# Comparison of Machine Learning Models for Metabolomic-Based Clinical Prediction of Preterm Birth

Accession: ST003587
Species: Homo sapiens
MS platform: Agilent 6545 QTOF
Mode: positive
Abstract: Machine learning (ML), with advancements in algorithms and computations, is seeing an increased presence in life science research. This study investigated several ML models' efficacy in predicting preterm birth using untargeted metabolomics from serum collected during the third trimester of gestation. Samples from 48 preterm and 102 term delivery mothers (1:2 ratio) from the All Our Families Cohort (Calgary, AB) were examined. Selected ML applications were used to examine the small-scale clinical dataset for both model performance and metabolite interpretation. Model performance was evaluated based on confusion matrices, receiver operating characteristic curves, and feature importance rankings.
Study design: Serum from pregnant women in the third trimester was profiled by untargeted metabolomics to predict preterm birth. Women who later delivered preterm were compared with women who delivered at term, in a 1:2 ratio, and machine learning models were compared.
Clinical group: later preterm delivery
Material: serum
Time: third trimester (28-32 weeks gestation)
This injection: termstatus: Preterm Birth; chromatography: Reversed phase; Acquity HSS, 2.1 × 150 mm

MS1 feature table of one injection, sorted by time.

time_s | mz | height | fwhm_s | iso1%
747 | 637.303 | 9.0e2 | 4 | 40
747 | 140.995 | 8.3e2 | 12 | -
748 | 654.330 | 5.4e2 | 4 | -
749 | 548.393 | 2.3e3 | 3 | 30
749 | 451.301 | 8.8e2 | 3 | -
749 | 568.564 | 7.5e2 | 9 | 47
749 | 547.298 | 5.4e2 | 3 | -
750 | 559.395 | 3.6e3 | 4 | -
750 | 507.363 | 1.1e3 | 3 | 30
750 | 343.220 | 7.9e2 | 3 | -
750 | 529.345 | 6.6e2 | 4 | -
750 | 515.368 | 1.4e3 | 3 | 29
750 | 405.153 | 1.2e3 | 7 | -
750 | 533.378 | 1.1e3 | 4 | 26
750 | 581.376 | 8.5e2 | 4 | 39
750 | 633.468 | 7.6e2 | 3 | -
750 | 353.264 | 6.5e2 | 4 | -
750 | 537.350 | 6.1e2 | 3 | -
750 | 577.405 | 6.1e2 | 3 | -
750 | 407.149 | 5.3e2 | 7 | -
750 | 425.134 | 5.2e2 | 2 | -
750 | 485.320 | 3.5e3 | 3 | 23
750 | 513.353 | 3.5e3 | 3 | 27
750 | 140.068 | 1.6e3 | 6 | -
750 | 461.322 | 1.3e3 | 3 | 29
750 | 281.247 | 1.0e3 | 5 | -
750 | 491.368 | 1.0e3 | 5 | 30
750 | 325.210 | 8.3e2 | 3 | -
750 | 707.374 | 7.1e2 | 3 | 39
750 | 341.159 | 6.9e2 | 8 | -
750 | 475.337 | 6.5e2 | 4 | -
751 | 561.410 | 3.5e3 | 5 | 26
751 | 541.384 | 1.1e3 | 5 | -
751 | 560.398 | 1.1e3 | 4 | -
751 | 90.976 | 1.0e3 | 4 | -
751 | 507.302 | 9.9e2 | 3 | -
751 | 579.359 | 9.7e2 | 3 | 29
751 | 517.384 | 8.5e2 | 6 | -
751 | 563.424 | 7.8e2 | 4 | -
751 | 303.153 | 6.8e2 | 5 | -
751 | 393.197 | 6.1e2 | 4 | -
751 | 509.319 | 1.5e3 | 4 | 22
751 | 437.192 | 1.1e3 | 7 | -
751 | 539.368 | 8.3e2 | 5 | -
751 | 263.236 | 5.3e2 | 3 | -
751 | 511.335 | 1.9e3 | 5 | -
751 | 583.393 | 8.7e2 | 4 | 41
751 | 553.343 | 7.8e2 | 3 | -
751 | 441.295 | 5.5e2 | 5 | -
752 | 531.361 | 3.2e3 | 2 | 25
752 | 635.483 | 1.3e3 | 3 | 32
752 | 532.455 | 5.5e2 | 4 | -
753 | 524.602 | 5.2e2 | 12 | -
753 | 381.203 | 8.4e2 | 4 | -
753 | 486.413 | 5.3e2 | 8 | -
754 | 577.369 | 8.2e2 | 3 | 47
754 | 512.428 | 7.3e2 | 7 | -
755 | 510.413 | 9.7e2 | 4 | 32
755 | 477.353 | 1.1e3 | 4 | 30
758 | 98.961 | 2.2e3 | 11 | -
758 | 535.395 | 2.2e3 | 4 | 27
758 | 186.980 | 1.6e3 | 21 | -
758 | 548.611 | 5.8e2 | 11 | -
758 | 558.470 | 5.1e2 | 3 | -
758 | 85.941 | 5.5e2 | 16 | -
759 | 284.909 | 6.2e2 | 11 | -
759 | 100.956 | 8.9e2 | 12 | -
759 | 243.884 | 7.9e2 | 10 | -
760 | 140.995 | 8.7e2 | 11 | -
762 | 536.611 | 6.5e2 | 10 | -
762 | 533.379 | 5.5e2 | 6 | -
764 | 487.337 | 1.5e3 | 3 | 31
764 | 502.351 | 9.8e2 | 3 | 37
764 | 515.368 | 5.4e2 | 6 | -
765 | 363.182 | 3.3e3 | 3 | 19
765 | 479.275 | 5.1e2 | 2 | -
765 | 541.384 | 6.5e2 | 6 | -
765 | 562.413 | 8.1e2 | 6 | -
765 | 409.327 | 7.2e2 | 3 | -
765 | 584.486 | 6.9e2 | 6 | -
766 | 574.408 | 1.1e3 | 3 | 30
766 | 521.418 | 6.1e2 | 7 | -
766 | 559.395 | 5.1e2 | 9 | -
767 | 491.309 | 7.4e2 | 4 | -
767 | 535.323 | 6.2e2 | 4 | -
767 | 558.396 | 8.6e2 | 3 | -
771 | 502.387 | 1.8e3 | 3 | -
772 | 503.391 | 5.8e2 | 4 | -
772 | 457.348 | 5.0e2 | 4 | -
773 | 558.378 | 5.1e2 | 8 | -
774 | 413.322 | 6.2e2 | 4 | -
774 | 552.633 | 6.2e2 | 11 | -
775 | 521.418 | 2.2e3 | 6 | 31
777 | 582.206 | 1.2e3 | 2 | 58
777 | 584.486 | 3.0e3 | 5 | 33
778 | 559.129 | 8.6e2 | 2 | -
778 | 539.427 | 7.0e2 | 7 | -
778 | 519.400 | 6.5e2 | 7 | -
779 | 541.384 | 2.4e3 | 4 | -
779 | 559.393 | 2.3e3 | 3 | 24
779 | 605.375 | 2.0e3 | 3 | 37
779 | 542.384 | 1.9e3 | 4 | -
779 | 511.335 | 1.7e3 | 4 | 37
779 | 613.367 | 1.1e3 | 6 | -
779 | 535.333 | 1.1e3 | 6 | -
779 | 581.375 | 5.7e2 | 5 | -
779 | 519.306 | 1.8e3 | 3 | 30
779 | 543.398 | 1.3e3 | 5 | 37
779 | 614.457 | 8.8e2 | 8 | -
779 | 633.468 | 7.9e2 | 5 | -
779 | 535.394 | 6.8e2 | 6 | -
779 | 557.378 | 6.2e2 | 5 | -
779 | 489.353 | 3.9e3 | 4 | 24
779 | 565.381 | 5.9e2 | 5 | -
779 | 635.483 | 5.3e2 | 6 | -
780 | 493.325 | 1.8e3 | 5 | 28
780 | 437.192 | 1.1e3 | 7 | -
780 | 281.247 | 6.2e2 | 4 | -
780 | 401.134 | 5.2e2 | 3 | -
780 | 586.502 | 3.2e3 | 4 | 34
780 | 537.350 | 1.4e3 | 4 | 32
780 | 539.367 | 1.2e3 | 5 | 27
780 | 491.308 | 5.4e2 | 5 | -
780 | 631.451 | 5.3e2 | 4 | -
780 | 158.963 | 1.6e3 | 7 | -
780 | 675.376 | 7.4e2 | 4 | 32
780 | 449.140 | 5.2e2 | 5 | -
781 | 226.951 | 2.7e3 | 7 | -
781 | 90.976 | 1.5e3 | 5 | -
781 | 140.068 | 1.2e3 | 7 | -
781 | 107.966 | 9.2e2 | 60 | -
781 | 469.325 | 5.8e2 | 5 | -
781 | 517.384 | 1.1e3 | 6 | 29
781 | 613.441 | 1.0e3 | 5 | -
783 | 397.214 | 1.1e3 | 8 | 25
783 | 396.222 | 6.9e2 | 8 | -
783 | 412.319 | 5.1e2 | 193 | -
784 | 395.219 | 2.9e3 | 8 | -
785 | 469.387 | 9.2e2 | 4 | -
785 | 105.953 | 5.8e2 | 5 | -
785 | 145.954 | 5.0e2 | 4 | -
785 | 514.444 | 2.6e3 | 4 | 31
785 | 184.985 | 2.0e3 | 4 | -
785 | 98.961 | 1.0e3 | 4 | -
786 | 146.980 | 2.2e3 | 5 | -
786 | 103.955 | 1.4e3 | 5 | -
786 | 429.403 | 5.1e2 | 3 | -
787 | 406.328 | 2.6e3 | 9 | 26
788 | 140.068 | 1.2e3 | 7 | -
788 | 243.941 | 9.9e2 | 59 | -
788 | 511.335 | 7.0e2 | 4 | -
788 | 489.353 | 2.0e3 | 4 | 26
788 | 639.455 | 1.6e3 | 4 | 29
788 | 535.333 | 1.6e3 | 4 | 31
788 | 457.324 | 8.6e2 | 4 | -
788 | 493.325 | 1.3e3 | 3 | -
788 | 90.976 | 1.2e3 | 4 | -
788 | 616.460 | 1.1e3 | 4 | -
788 | 515.367 | 1.1e3 | 4 | 26
788 | 543.399 | 1.1e3 | 5 | 29
788 | 613.441 | 1.1e3 | 4 | 44
788 | 637.440 | 9.7e2 | 4 | -
788 | 495.340 | 5.3e2 | 7 | -
789 | 589.442 | 3.4e3 | 4 | 30
789 | 557.378 | 2.4e3 | 3 | 32
789 | 517.384 | 1.7e3 | 8 | 28
789 | 561.410 | 1.1e3 | 5 | 31
789 | 539.366 | 1.0e3 | 5 | -
789 | 579.359 | 7.3e2 | 3 | -
789 | 559.393 | 6.2e2 | 4 | -
789 | 545.415 | 5.8e2 | 5 | -
789 | 541.384 | 1.3e3 | 4 | -
789 | 517.348 | 1.2e3 | 2 | 24
789 | 611.424 | 1.1e3 | 4 | 36
789 | 463.374 | 1.1e3 | 3 | -
789 | 615.457 | 3.1e3 | 4 | -
789 | 281.247 | 6.5e2 | 4 | -
789 | 565.381 | 5.4e2 | 5 | -
789 | 631.452 | 5.1e2 | 5 | -
790 | 558.470 | 8.7e2 | 4 | 39
790 | 633.467 | 7.1e2 | 5 | -
790 | 675.377 | 6.1e2 | 4 | -
791 | 423.343 | 5.6e2 | 3 | -
792 | 380.208 | 3.9e3 | 9 | 20
792 | 407.168 | 6.1e2 | 10 | -
792 | 339.181 | 1.1e3 | 10 | -
795 | 540.460 | 6.9e2 | 5 | -
798 | 460.267 | 1.1e3 | 33 | -
806 | 563.426 | 2.0e3 | 5 | -
806 | 585.408 | 5.1e2 | 5 | -
806 | 122.096 | 5.1e2 | 92 | -
810 | 409.234 | 6.4e2 | 3 | -
815 | 515.369 | 7.4e2 | 3 | -
816 | 543.399 | 5.5e2 | 3 | -
819 | 365.135 | 1.2e3 | 76 | -
822 | 483.306 | 6.7e2 | 4 | -
832 | 286.905 | 6.3e2 | 34 | -
834 | 146.980 | 3.5e3 | 90 | -
834 | 124.087 | 9.2e2 | 98 | -
836 | 494.564 | 5.5e2 | 74 | -
839 | 105.953 | 8.8e2 | 90 | -
847 | 424.253 | 1.4e3 | 5 | -
847 | 542.476 | 3.3e3 | 3 | 34
847 | 640.549 | 2.4e3 | 4 | 36
847 | 639.455 | 8.2e2 | 5 | 35
848 | 425.246 | 2.4e3 | 4 | 31
848 | 382.223 | 6.4e2 | 5 | -
849 | 341.197 | 6.1e2 | 5 | -
855 | 441.403 | 5.5e2 | 6 | -
865 | 619.488 | 5.1e2 | 7 | -
866 | 413.264 | 6.3e2 | 5 | -
867 | 103.955 | 2.2e3 | 92 | -
871 | 393.296 | 8.2e2 | 5 | -
875 | 629.232 | 1.0e3 | 5 | 34
875 | 607.250 | 1.2e3 | 5 | -
875 | 388.210 | 5.3e2 | 14 | -
876 | 284.114 | 2.0e3 | 5 | -
876 | 300.141 | 6.9e2 | 6 | -
877 | 283.107 | 1.9e3 | 4 | -
877 | 583.253 | 1.3e3 | 5 | -
877 | 285.121 | 6.8e2 | 6 | -
877 | 641.188 | 2.5e3 | 6 | 35
877 | 581.237 | 1.7e3 | 4 | 34
877 | 642.564 | 5.5e2 | 4 | -
879 | 643.185 | 8.3e2 | 7 | 42
883 | 252.972 | 6.3e2 | 23 | -
883 | 284.910 | 3.4e3 | 12 | -
883 | 85.941 | 2.7e3 | 12 | -
883 | 86.941 | 5.6e2 | 11 | -
884 | 286.906 | 1.3e3 | 12 | -
884 | 75.945 | 6.2e2 | 15 | -
884 | 160.949 | 2.8e3 | 11 | -
885 | 128.963 | 1.2e3 | 13 | -
885 | 162.945 | 1.0e3 | 11 | -
885 | 116.952 | 1.5e3 | 10 | -
885 | 111.020 | 1.3e3 | 11 | -
885 | 92.005 | 1.1e3 | 10 | -
885 | 78.999 | 8.7e2 | 9 | -
885 | 205.969 | 5.7e2 | 11 | -
885 | 116.971 | 5.1e2 | 22 | -
885 | 115.964 | 2.9e3 | 11 | -
885 | 101.964 | 2.1e3 | 12 | -
885 | 91.008 | 1.9e3 | 9 | -
885 | 142.991 | 1.6e3 | 14 | -
885 | 141.983 | 1.5e3 | 13 | -
885 | 113.947 | 7.4e2 | 15 | -
885 | 102.954 | 6.2e2 | 14 | -
885 | 285.911 | 5.6e2 | 13 | -
886 | 126.967 | 2.6e3 | 14 | -
886 | 70.495 | 6.3e2 | 9 | -
886 | 74.938 | 5.2e2 | 12 | -
886 | 124.964 | 2.2e3 | 8 | -
886 | 84.945 | 1.4e3 | 12 | -
886 | 188.978 | 1.1e3 | 13 | -
886 | 138.980 | 1.0e3 | 9 | -
886 | 125.972 | 5.9e2 | 13 | -
886 | 92.503 | 1.2e3 | 10 | -
886 | 87.936 | 1.1e3 | 13 | -
886 | 57.934 | 8.5e2 | 10 | -
886 | 112.018 | 6.3e2 | 8 | -
886 | 100.075 | 5.7e2 | 12 | -
886 | 147.952 | 5.7e2 | 18 | -
887 | 117.959 | 1.1e3 | 13 | -
887 | 71.990 | 8.3e2 | 7 | -
891 | 614.533 | 1.8e3 | 10 | 33
891 | 253.252 | 5.3e2 | 6 | -
892 | 317.267 | 2.7e3 | 6 | 20
892 | 597.506 | 7.3e2 | 14 | 45
892 | 642.564 | 6.1e2 | 11 | -
893 | 299.257 | 1.6e3 | 5 | -
893 | 263.236 | 8.1e2 | 11 | -
893 | 655.424 | 1.7e3 | 18 | 35
898 | 651.422 | 7.0e2 | 10 | -
899 | 620.492 | 1.6e3 | 12 | -
961 | 924.013 | 2.6e3 | 65 | -
